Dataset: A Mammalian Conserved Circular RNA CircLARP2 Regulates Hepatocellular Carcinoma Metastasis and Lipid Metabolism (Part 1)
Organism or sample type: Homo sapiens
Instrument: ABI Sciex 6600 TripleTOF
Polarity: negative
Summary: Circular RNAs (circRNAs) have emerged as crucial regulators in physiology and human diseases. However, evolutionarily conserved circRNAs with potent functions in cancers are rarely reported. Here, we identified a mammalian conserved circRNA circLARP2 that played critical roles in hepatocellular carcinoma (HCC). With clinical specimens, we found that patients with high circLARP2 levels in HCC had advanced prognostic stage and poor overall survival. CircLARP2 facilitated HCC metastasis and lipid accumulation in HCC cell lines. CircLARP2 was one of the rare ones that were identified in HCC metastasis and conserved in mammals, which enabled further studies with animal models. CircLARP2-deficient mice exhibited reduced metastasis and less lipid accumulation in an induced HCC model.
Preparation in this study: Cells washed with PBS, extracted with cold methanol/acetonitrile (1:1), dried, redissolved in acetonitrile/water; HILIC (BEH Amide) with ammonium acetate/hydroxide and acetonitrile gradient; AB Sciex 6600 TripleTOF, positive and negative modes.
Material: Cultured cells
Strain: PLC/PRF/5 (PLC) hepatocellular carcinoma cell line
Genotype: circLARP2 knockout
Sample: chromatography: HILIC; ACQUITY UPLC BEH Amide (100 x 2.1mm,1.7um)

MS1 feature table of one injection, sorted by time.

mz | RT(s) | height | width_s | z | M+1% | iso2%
1053.823 | 257 | 1.2e3 | 8 | - | - | -
723.947 | 257 | 1.0e3 | 4 | - | - | -
588.839 | 258 | 6.2e3 | 13 | - | - | -
434.950 | 258 | 2.1e3 | 13 | - | - | -
720.818 | 258 | 1.7e3 | 4 | - | - | -
410.907 | 258 | 1.6e3 | 15 | - | - | -
690.808 | 258 | 1.0e3 | 4 | - | - | -
231.064 | 258 | 3.3e3 | 3 | - | - | -
310.932 | 258 | 2.9e3 | 9 | - | - | -
134.942 | 258 | 1.5e3 | 7 | - | - | -
759.891 | 258 | 1.4e3 | 6 | - | - | -
659.915 | 259 | 2.3e3 | 5 | - | - | -
238.993 | 259 | 2.3e3 | 11 | - | - | -
479.987 | 259 | 1.7e3 | 5 | - | - | -
382.008 | 259 | 1.4e3 | 3 | - | - | -
168.991 | 259 | 1.2e3 | 7 | - | - | -
384.950 | 259 | 1.0e3 | 3 | - | - | -
454.030 | 260 | 1.7e3 | 3 | - | - | -
506.022 | 260 | 1.2e3 | 3 | - | - | -
277.037 | 260 | 1.0e3 | 7 | - | - | -
664.138 | 260 | 3.7e3 | 3 | 1 | 22 | -
140.033 | 260 | 2.4e3 | 6 | - | - | -
600.149 | 260 | 2.0e3 | 4 | - | - | -
280.107 | 260 | 1.5e3 | 3 | - | - | -
410.089 | 260 | 1.4e3 | 4 | - | - | -
567.174 | 260 | 1.2e3 | 5 | - | - | -
566.162 | 261 | 5.6e3 | 4 | - | - | -
735.214 | 261 | 2.6e3 | 4 | - | - | -
833.199 | 261 | 1.1e3 | 3 | - | - | -
468.186 | 262 | 5.5e3 | 6 | 1 | 21 | -
806.293 | 262 | 4.3e3 | 3 | - | - | -
596.185 | 262 | 3.7e3 | 4 | - | - | -
671.226 | 262 | 2.6e3 | 3 | - | - | -
568.168 | 262 | 1.8e3 | 3 | - | - | -
199.069 | 262 | 1.5e3 | 6 | - | - | -
790.322 | 262 | 1.5e3 | 4 | - | - | -
525.099 | 262 | 1.4e3 | 4 | - | - | -
737.212 | 262 | 1.4e3 | 3 | - | - | -
550.193 | 262 | 1.3e3 | 3 | - | - | -
621.260 | 262 | 3.3e3 | 3 | - | - | -
317.143 | 262 | 3.2e3 | 5 | 1 | 20 | -
596.169 | 262 | 3.0e3 | 3 | 1 | 43 | -
292.056 | 262 | 2.9e3 | 7 | - | - | -
423.121 | 262 | 2.7e3 | 5 | - | - | -
302.138 | 262 | 2.4e3 | 6 | - | - | -
452.218 | 262 | 2.1e3 | 6 | - | - | -
427.122 | 262 | 1.7e3 | 3 | - | - | -
242.101 | 263 | 9.0e3 | 4 | - | - | -
317.148 | 263 | 2.5e3 | 4 | 1 | 25 | -
71.014 | 263 | 1.9e3 | 9 | - | - | -
204.021 | 264 | 4.9e3 | 7 | - | - | -
206.018 | 264 | 2.1e3 | 8 | - | - | -
101.025 | 264 | 1.8e3 | 8 | - | - | -
518.324 | 264 | 1.6e3 | 3 | - | - | -
312.152 | 264 | 1.6e3 | 3 | - | - | -
373.136 | 264 | 1.1e3 | 5 | - | - | -
201.087 | 264 | 3.6e3 | 5 | - | - | -
113.026 | 264 | 2.5e3 | 8 | - | - | -
201.024 | 264 | 2.3e3 | 9 | - | - | -
149.042 | 264 | 1.8e3 | 3 | - | - | -
599.265 | 264 | 1.1e3 | 5 | - | - | -
542.113 | 264 | 1.0e3 | 6 | - | - | -
366.106 | 265 | 7.0e3 | 5 | - | - | -
217.028 | 265 | 7.0e3 | 4 | - | - | -
129.685 | 265 | 5.7e3 | 6 | - | - | -
202.071 | 265 | 3.9e3 | 8 | - | - | -
131.033 | 265 | 2.7e3 | 3 | - | - | -
186.053 | 265 | 2.6e3 | 9 | - | - | -
383.062 | 265 | 2.0e3 | 4 | - | - | -
276.075 | 265 | 2.0e3 | 8 | - | - | -
997.529 | 265 | 2.0e3 | 2 | 1 | 35 | -
87.009 | 265 | 1.9e3 | 8 | - | - | -
142.050 | 265 | 1.9e3 | 10 | - | - | -
343.170 | 265 | 1.8e3 | 3 | - | - | -
221.084 | 266 | 9.0e3 | 6 | - | - | -
160.060 | 266 | 3.6e3 | 6 | - | - | -
344.131 | 266 | 2.9e3 | 7 | - | - | -
113.023 | 266 | 2.4e3 | 10 | - | - | -
155.044 | 266 | 1.1e3 | 3 | - | - | -
307.083 | 266 | 4.5e3 | 9 | - | - | -
368.109 | 266 | 4.1e3 | 6 | - | - | -
192.054 | 266 | 1.9e3 | 6 | - | - | -
190.038 | 266 | 1.8e3 | 3 | - | - | -
194.067 | 267 | 3.1e3 | 4 | - | - | -
326.113 | 267 | 3.0e3 | 4 | - | - | -
346.092 | 267 | 2.4e3 | 4 | - | - | -
349.091 | 267 | 2.1e3 | 5 | - | - | -
187.042 | 268 | 3.6e3 | 8 | - | - | -
398.164 | 268 | 3.6e3 | 3 | - | - | -
157.122 | 268 | 3.4e3 | 25 | - | - | -
288.079 | 268 | 2.8e3 | 10 | - | - | -
371.176 | 268 | 2.6e3 | 9 | - | - | -
272.096 | 268 | 1.1e3 | 13 | - | - | -
368.134 | 269 | 7.3e3 | 6 | 1 | 31 | -
102.055 | 269 | 5.3e3 | 6 | 1 | 8 | -
145.595 | 269 | 1.2e3 | 5 | - | - | -
472.274 | 269 | 1.2e3 | 4 | - | - | -
132.093 | 269 | 3.5e3 | 3 | - | - | -
433.159 | 269 | 1.3e3 | 5 | - | - | -
448.161 | 270 | 6.8e3 | 8 | - | - | -
